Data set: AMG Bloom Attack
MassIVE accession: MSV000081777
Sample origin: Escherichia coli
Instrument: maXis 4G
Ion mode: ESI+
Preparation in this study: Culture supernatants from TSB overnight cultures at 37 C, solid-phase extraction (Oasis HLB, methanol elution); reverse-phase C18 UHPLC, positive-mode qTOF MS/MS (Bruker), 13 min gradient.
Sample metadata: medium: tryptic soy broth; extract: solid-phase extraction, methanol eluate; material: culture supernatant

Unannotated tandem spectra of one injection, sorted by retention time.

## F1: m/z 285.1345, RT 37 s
(82.052,6); (83.059,3); (84.080,2); (86.095,2); (93.043,2); (95.060,2); (110.070,35); (111.073,2); (120.080,15); (130.063,2); (166.061,5); (173.129,2); (212.118,11); (257.140,11); (268.108,3); (285.135,100)

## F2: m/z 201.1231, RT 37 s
(86.095,42); (87.097,3); (114.091,5); (120.079,2); (126.090,5); (128.106,10); (153.103,8); (155.116,4); (156.072,7); (156.100,4); (173.128,47); (183.112,6); (201.124,100)

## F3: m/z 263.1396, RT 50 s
(84.079,15); (86.095,100); (87.099,9); (110.071,7); (120.081,13); (126.093,6); (128.105,7); (129.101,12); (136.075,9); (147.111,7); (150.058,18); (156.073,7); (157.133,56); (158.136,9); (162.090,12); (168.085,9); (171.113,9); (181.130,9); (185.129,10); (244.166,62); (245.169,9); (263.139,78)

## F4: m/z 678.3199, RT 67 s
(130.050,5); (147.074,7); (165.077,7); (189.076,9); (190.060,25); (193.070,12); (207.086,10); (217.072,10); (235.082,71); (236.084,7); (244.128,33); (245.132,5); (294.119,14); (304.103,40); (305.106,7); (322.114,40); (389.192,8); (407.202,7); (417.190,7); (435.198,24); (436.200,7); (678.320,100)

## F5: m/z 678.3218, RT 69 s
(147.075,4); (165.076,5); (189.077,5); (190.061,12); (193.072,5); (207.087,3); (217.072,6); (235.083,42); (236.086,6); (244.129,25); (294.118,5); (304.104,25); (305.105,3); (322.115,21); (323.119,3); (389.192,2); (400.184,3); (407.202,6); (417.189,6); (435.198,23); (436.201,6); (678.320,100)

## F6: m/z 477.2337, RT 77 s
(144.080,52); (145.082,4); (150.055,7); (151.062,9); (157.096,10); (168.064,8); (214.053,19); (217.097,61); (218.100,8); (229.154,100); (230.114,6); (230.157,13); (249.090,51); (250.092,5); (360.687,10); (361.189,4); (477.237,9)

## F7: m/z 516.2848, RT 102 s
(86.095,52); (118.085,6); (129.101,6); (171.113,20); (175.107,17); (288.191,100); (289.195,16)

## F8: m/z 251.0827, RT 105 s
(84.077,9); (95.069,8); (104.051,8); (110.071,21); (116.067,8); (120.079,13); (121.080,9); (124.076,8); (135.079,9); (139.082,8); (149.111,10); (155.083,9); (167.118,8); (179.078,8); (192.113,9); (193.131,8); (195.102,10); (203.072,8); (204.119,9); (227.119,9); (240.150,9); (251.084,100)

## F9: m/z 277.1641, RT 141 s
(84.041,63); (84.077,14); (86.093,100); (98.056,9); (101.068,8); (107.046,12); (115.084,11); (120.077,9); (129.100,11); (130.046,62); (136.072,43); (147.071,23); (169.129,14); (171.110,10); (183.145,49); (197.122,13); (211.139,95); (212.143,13); (227.095,26); (232.129,7); (244.123,58); (249.154,8)

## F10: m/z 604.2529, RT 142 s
(86.089,4); (110.061,3); (116.061,9); (129.092,3); (136.065,25); (169.120,21); (197.113,12); (227.085,17); (229.101,4); (233.111,12); (244.111,8); (245.095,4); (261.103,13); (314.146,4); (326.147,7); (360.166,11); (441.204,6); (461.206,5); (489.198,34); (490.201,10); (601.288,5); (604.254,100)

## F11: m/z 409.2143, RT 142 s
(83.053,18); (86.089,11); (112.102,5); (116.062,4); (139.112,76); (140.114,7); (141.127,5); (153.090,25); (167.105,46); (169.120,13); (181.083,5); (195.098,100); (196.100,7); (197.113,17); (215.123,67); (216.125,6); (298.154,32); (299.157,4)

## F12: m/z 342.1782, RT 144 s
(86.080,13); (183.117,8); (211.107,11); (229.114,100); (230.117,12); (342.179,23)

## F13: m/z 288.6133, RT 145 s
(86.076,24); (110.045,100); (111.048,6); (116.043,75); (117.046,4); (161.072,5); (178.093,25); (223.104,39); (224.107,5); (251.093,48); (252.095,7)

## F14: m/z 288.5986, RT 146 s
(86.071,28); (110.039,100); (111.042,7); (116.037,76); (117.040,5); (161.064,5); (178.084,25); (223.093,40); (224.095,6); (251.080,47); (252.083,8)

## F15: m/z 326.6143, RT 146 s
(84.020,6); (86.071,33); (130.013,14); (147.035,22); (169.086,21); (185.113,44); (186.116,5); (191.093,4); (197.073,14); (213.100,18); (227.039,16); (244.061,100); (245.064,12); (310.126,14)

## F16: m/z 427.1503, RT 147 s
(86.067,8); (128.064,13); (139.076,4); (155.030,4); (185.104,7); (195.048,17); (211.074,5); (213.053,8); (213.089,4); (215.068,100); (216.070,8); (272.070,13)

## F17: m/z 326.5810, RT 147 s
(84.011,9); (86.063,39); (116.025,14); (118.040,5); (128.057,46); (129.999,12); (147.020,21); (169.068,22); (171.047,5); (185.056,5); (185.094,39); (186.097,6); (195.038,7); (197.053,13); (213.042,14); (213.079,15); (217.036,13); (227.016,13); (229.067,7); (244.036,100); (245.037,15); (310.095,15)

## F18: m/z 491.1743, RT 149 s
(120.053,6); (136.044,23); (229.102,100); (230.105,9); (235.091,12); (245.071,5); (263.079,6); (344.104,11)

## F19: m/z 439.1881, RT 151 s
(86.075,17); (98.037,8); (120.051,5); (126.025,8); (183.106,39); (211.094,64); (212.097,6); (229.101,86); (230.105,10); (324.152,6); (326.131,100); (327.134,17); (439.189,41)

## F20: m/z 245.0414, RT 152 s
(98.024,2); (120.037,27); (121.040,2); (125.025,1); (131.003,1); (137.022,2); (153.010,3); (154.018,29); (155.022,2); (172.051,5); (217.057,9); (218.063,1); (245.042,100)

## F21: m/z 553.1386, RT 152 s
(86.065,5); (155.063,4); (200.068,14); (228.054,7); (229.073,33); (325.072,5); (326.092,100); (327.095,16)

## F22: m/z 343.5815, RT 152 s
(86.065,48); (110.032,17); (112.048,21); (116.028,52); (118.045,11); (120.038,19); (127.040,18); (142.046,37); (155.028,16); (156.019,10); (156.039,21); (164.022,11); (169.047,28); (186.069,14); (197.035,11); (197.061,14); (211.068,14); (214.052,30); (215.060,11); (229.073,100); (230.076,27); (311.071,22)

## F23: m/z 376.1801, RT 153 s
(86.085,5); (120.066,32); (217.109,20); (229.128,100); (230.131,10); (245.101,18); (376.180,32)

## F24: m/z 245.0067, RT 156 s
(98.010,8); (103.004,2); (120.020,42); (121.021,5); (126.015,2); (152.985,4); (153.996,37); (154.999,3); (172.024,7); (217.025,6); (245.007,100)

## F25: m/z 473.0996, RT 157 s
(120.035,7); (217.052,15); (229.069,100); (230.072,11); (245.037,12); (376.084,7); (473.100,8)

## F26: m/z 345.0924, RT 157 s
(86.063,27); (93.008,5); (110.029,100); (111.029,4); (116.026,47); (138.015,5); (165.999,12); (178.067,28); (179.070,6); (183.081,9); (217.068,12); (223.072,56); (224.078,7); (229.069,79); (230.071,11); (234.037,9); (251.057,98); (252.058,10)

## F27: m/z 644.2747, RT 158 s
(120.066,9); (127.070,22); (155.062,23); (199.084,14); (217.107,16); (227.074,15); (229.093,8); (229.127,100); (230.129,11); (245.097,8); (302.113,9); (344.140,49); (345.142,8); (376.177,8); (399.153,5); (415.184,5); (530.232,66); (531.234,21); (588.231,41); (589.233,15)

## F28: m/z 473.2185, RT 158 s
(86.085,10); (116.055,6); (120.065,11); (183.126,7); (217.107,13); (229.127,100); (230.129,12); (245.098,11); (263.107,7); (376.177,13); (473.218,8)

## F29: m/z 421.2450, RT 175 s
(151.122,62); (152.127,7); (179.116,16); (207.113,100); (208.116,9); (215.139,70); (216.142,12)

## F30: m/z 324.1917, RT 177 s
(121.075,3); (137.070,14); (150.077,7); (151.086,6); (151.122,17); (152.092,2); (152.124,2); (167.118,3); (178.074,5); (179.117,41); (180.121,5); (207.112,35); (208.115,6); (324.192,100)

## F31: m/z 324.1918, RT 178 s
(120.079,1); (121.073,2); (122.084,1); (137.070,9); (138.078,3); (149.069,2); (150.078,5); (151.087,3); (151.122,16); (152.093,2); (167.119,3); (178.073,4); (179.117,31); (180.122,2); (181.131,2); (207.113,27); (208.117,3); (209.115,1); (324.192,100)

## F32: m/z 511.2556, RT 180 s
(130.064,50); (131.067,4); (227.118,77); (228.121,11); (229.154,16); (255.112,100); (256.116,15); (283.108,44); (284.112,7); (380.161,8)

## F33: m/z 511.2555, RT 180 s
(130.064,26); (227.118,50); (228.121,7); (229.154,20); (255.113,100); (256.116,15); (283.107,48); (284.109,8); (380.160,9)

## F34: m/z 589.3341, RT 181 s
(86.096,6); (134.023,6); (151.049,27); (152.035,8); (163.050,16); (184.075,34); (215.140,4); (219.112,21); (229.156,30); (236.140,34); (237.139,5); (245.116,12); (264.135,27); (265.136,5); (319.144,6); (326.208,100); (327.212,21); (347.141,7)

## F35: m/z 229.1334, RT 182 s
(80.050,7); (85.985,6); (94.030,19); (108.043,78); (121.079,3); (122.088,6); (122.099,6); (125.069,5); (127.064,5); (128.059,4); (138.075,6); (139.073,6); (145.951,5); (148.078,52); (149.077,14); (175.149,4); (181.098,17); (182.100,6); (183.097,6); (200.128,5); (211.108,4); (229.134,100)

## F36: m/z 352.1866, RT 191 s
(123.054,12); (137.107,6); (179.117,69); (180.121,4); (194.115,7); (235.107,100); (236.112,9); (352.187,48)

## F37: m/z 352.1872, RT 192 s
(123.055,10); (179.117,72); (180.120,9); (194.118,14); (207.110,6); (235.107,100); (236.111,10); (307.201,8); (352.187,48)

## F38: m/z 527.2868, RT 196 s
(172.076,17); (200.070,100); (201.072,14); (229.155,23); (271.144,43); (272.145,4); (299.139,49); (300.140,10)

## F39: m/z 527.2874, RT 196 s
(86.096,5); (120.080,4); (155.081,4); (172.077,5); (185.046,4); (200.070,100); (201.075,12); (229.154,15); (230.162,5); (271.144,34); (272.153,5); (299.139,34); (300.143,5)

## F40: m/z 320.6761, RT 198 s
(86.094,32); (116.071,57); (146.034,10); (146.068,23); (147.054,10); (151.150,9); (174.066,24); (176.079,10); (192.077,64); (201.081,10); (202.057,12); (211.146,15); (218.091,8); (220.067,39); (268.132,10); (274.101,10); (274.148,8); (287.152,100); (288.155,32); (313.051,8); (315.144,55); (316.150,12)

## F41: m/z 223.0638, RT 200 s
(81.056,5); (91.059,10); (107.089,6); (120.072,5); (121.084,5); (144.081,6); (164.984,5); (176.986,9); (177.082,8); (185.982,6); (188.074,5); (191.003,14); (195.056,6); (196.130,13); (205.167,6); (207.032,37); (208.036,5); (209.013,13); (211.003,5); (213.938,5); (216.964,5); (223.064,100)

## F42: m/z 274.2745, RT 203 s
(88.075,11); (106.072,2); (139.080,1); (146.116,3); (156.083,2); (159.087,2); (163.149,2); (184.078,1); (188.085,2); (188.992,2); (198.112,2); (205.107,2); (222.060,2); (227.127,2); (228.136,5); (231.250,2); (233.121,4); (256.101,2); (258.273,2); (260.107,2); (263.121,2); (274.274,100)

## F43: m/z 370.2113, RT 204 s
(86.095,17); (160.050,19); (178.061,88); (179.063,5); (183.149,15); (188.046,14); (206.056,56); (207.055,5); (211.144,8); (229.155,63); (230.158,9); (273.135,100); (274.133,17); (301.129,62); (302.131,7)

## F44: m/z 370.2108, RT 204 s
(86.095,13); (132.102,4); (160.050,11); (178.061,46); (183.149,14); (188.045,9); (206.056,33); (211.144,8); (229.155,74); (230.157,8); (273.135,100); (274.137,17); (301.130,72); (302.133,9)

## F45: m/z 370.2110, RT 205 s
(86.095,13); (132.100,5); (160.049,7); (178.061,37); (183.148,20); (184.152,4); (188.045,12); (206.056,31); (211.145,6); (229.154,69); (230.159,9); (273.134,100); (274.137,17); (301.130,69); (302.132,16)

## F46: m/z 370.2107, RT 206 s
(86.097,8); (116.067,5); (130.065,4); (132.102,10); (160.051,9); (178.061,48); (183.150,22); (188.046,10); (206.055,42); (211.143,7); (229.156,78); (230.160,10); (242.139,5); (255.125,5); (269.137,13); (273.135,100); (274.138,14); (275.145,5); (301.129,69); (302.134,16)

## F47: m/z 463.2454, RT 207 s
(86.094,32); (116.069,17); (120.080,82); (166.085,10); (183.154,10); (184.098,25); (193.096,63); (211.150,10); (215.139,14); (229.155,88); (271.145,26); (272.146,10); (279.163,10); (299.138,100); (300.141,15); (331.161,19); (365.193,10); (383.223,9); (399.200,32); (419.239,15); (419.898,9); (461.241,13)

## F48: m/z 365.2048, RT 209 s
(84.078,4); (103.052,8); (131.045,5); (148.075,96); (153.054,4); (167.042,4); (237.094,7); (242.081,30); (244.083,4); (266.139,12); (267.150,4); (326.184,6); (363.172,42); (365.205,100)

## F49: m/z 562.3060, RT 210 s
(118.084,84); (120.081,36); (170.118,32); (199.109,27); (217.132,35); (227.101,54); (245.130,35); (292.162,30); (295.163,92); (314.188,19); (326.171,45); (342.185,28); (344.181,100); (345.189,21); (359.217,28); (375.240,24); (391.212,19); (392.223,20); (455.265,24); (486.275,60); (539.300,19); (559.353,40)

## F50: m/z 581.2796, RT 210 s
(101.069,5); (130.066,3); (180.079,3); (211.146,3); (213.132,3); (229.157,4); (238.109,3); (257.080,3); (272.158,3); (275.145,3); (282.075,4); (318.114,4); (340.667,4); (365.212,3); (385.167,4); (395.694,4); (406.756,3); (522.738,7); (531.745,13); (532.245,11); (573.280,3); (581.278,100)

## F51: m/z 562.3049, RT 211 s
(118.087,22); (120.078,21); (153.103,23); (193.171,32); (197.130,27); (217.132,19); (221.163,24); (227.100,36); (229.153,27); (230.139,18); (245.125,18); (249.160,100); (250.162,23); (292.164,44); (295.166,68); (312.196,43); (344.183,47); (423.711,17); (486.268,22); (487.283,20); (539.289,29); (559.365,22)

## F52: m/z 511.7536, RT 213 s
(84.960,5); (85.026,5); (158.994,6); (171.150,7); (201.008,6); (204.045,5); (205.148,6); (219.016,8); (235.155,5); (237.027,7); (279.045,13); (280.060,8); (289.063,5); (293.014,5); (463.298,7); (481.081,15); (482.094,5); (491.480,5); (491.748,8); (500.247,100); (500.747,47); (501.251,27)

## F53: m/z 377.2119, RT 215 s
(85.063,8); (93.069,7); (119.064,7); (120.081,100); (131.047,18); (146.105,6); (148.054,6); (166.085,72); (167.091,6); (173.083,6); (174.067,10); (184.133,35); (192.079,12); (218.102,6); (220.070,19); (229.153,24); (253.090,7); (287.152,33); (288.158,9); (315.144,12); (330.174,6); (365.163,11)

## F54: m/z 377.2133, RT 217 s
(86.093,15); (116.071,22); (120.078,54); (131.051,20); (139.091,14); (148.076,96); (166.087,69); (167.084,14); (183.149,26); (184.130,13); (192.072,41); (193.079,14); (221.166,15); (229.161,18); (242.082,85); (243.083,21); (288.165,17); (315.144,23); (323.172,14); (356.141,15); (365.150,15); (377.218,100)

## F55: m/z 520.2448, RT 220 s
(86.100,5); (91.050,3); (136.076,8); (137.070,4); (171.047,4); (184.133,4); (221.170,10); (229.154,5); (242.060,4); (249.157,13); (297.146,3); (308.095,7); (313.085,4); (324.145,5); (327.122,5); (333.653,4); (393.175,4); (414.699,4); (455.157,5); (463.703,38); (464.207,24); (520.245,100)

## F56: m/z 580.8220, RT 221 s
(86.094,5); (120.079,9); (123.092,5); (179.153,9); (181.095,5); (199.110,7); (207.147,20); (227.097,7); (235.144,100); (236.146,11); (245.126,6); (247.127,4); (254.152,5); (342.188,7); (343.188,4); (344.181,28); (345.177,5); (455.272,7)

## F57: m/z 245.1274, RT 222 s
(87.097,32); (90.053,100); (98.059,68); (99.064,62); (104.037,40); (117.073,42); (120.075,72); (120.089,65); (124.094,47); (131.039,45); (131.055,35); (139.053,50); (150.094,42); (154.075,87); (167.988,33); (170.040,37); (173.107,40); (181.089,88); (190.875,62); (199.109,58); (217.131,38); (223.051,50)

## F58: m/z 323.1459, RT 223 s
(96.077,9); (98.981,8); (123.039,8); (132.951,7); (144.008,9); (147.049,9); (147.092,7); (155.061,7); (180.109,7); (192.133,7); (194.090,10); (197.129,10); (211.156,7); (241.847,7); (251.134,17); (257.255,10); (263.177,7); (290.181,8); (307.200,9); (317.201,15); (321.270,8); (323.146,100)

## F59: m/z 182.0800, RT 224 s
(98.980,8); (123.045,8); (124.093,5); (134.080,9); (136.109,8); (138.036,10); (138.071,10); (140.074,7); (141.956,9); (149.012,6); (153.139,13); (155.119,20); (156.047,8); (158.082,8); (159.945,8); (159.971,10); (160.114,14); (161.074,11); (163.089,13); (170.999,7); (179.118,9); (182.082,100)

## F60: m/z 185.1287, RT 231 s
(81.070,9); (86.096,25); (88.068,11); (102.973,7); (113.111,10); (114.089,9); (114.957,7); (119.962,8); (123.115,10); (138.062,8); (140.115,9); (143.958,9); (156.160,8); (158.129,8); (162.009,8); (164.081,12); (167.025,15); (170.094,9); (171.043,8); (175.076,11); (181.013,10); (185.130,100)

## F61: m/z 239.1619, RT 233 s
(85.103,36); (126.057,19); (134.992,8); (138.074,8); (138.082,13); (154.167,8); (183.095,12); (193.933,8); (197.131,8); (211.141,9); (239.161,100)

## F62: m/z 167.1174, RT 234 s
(84.958,26); (114.968,9); (120.080,58); (120.979,21); (125.986,12); (134.082,13); (139.119,24); (143.996,19); (150.896,9); (153.084,16); (154.060,12); (162.006,52); (163.034,14); (167.119,100)

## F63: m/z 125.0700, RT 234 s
(81.032,7); (84.959,25); (95.059,8); (125.071,100)
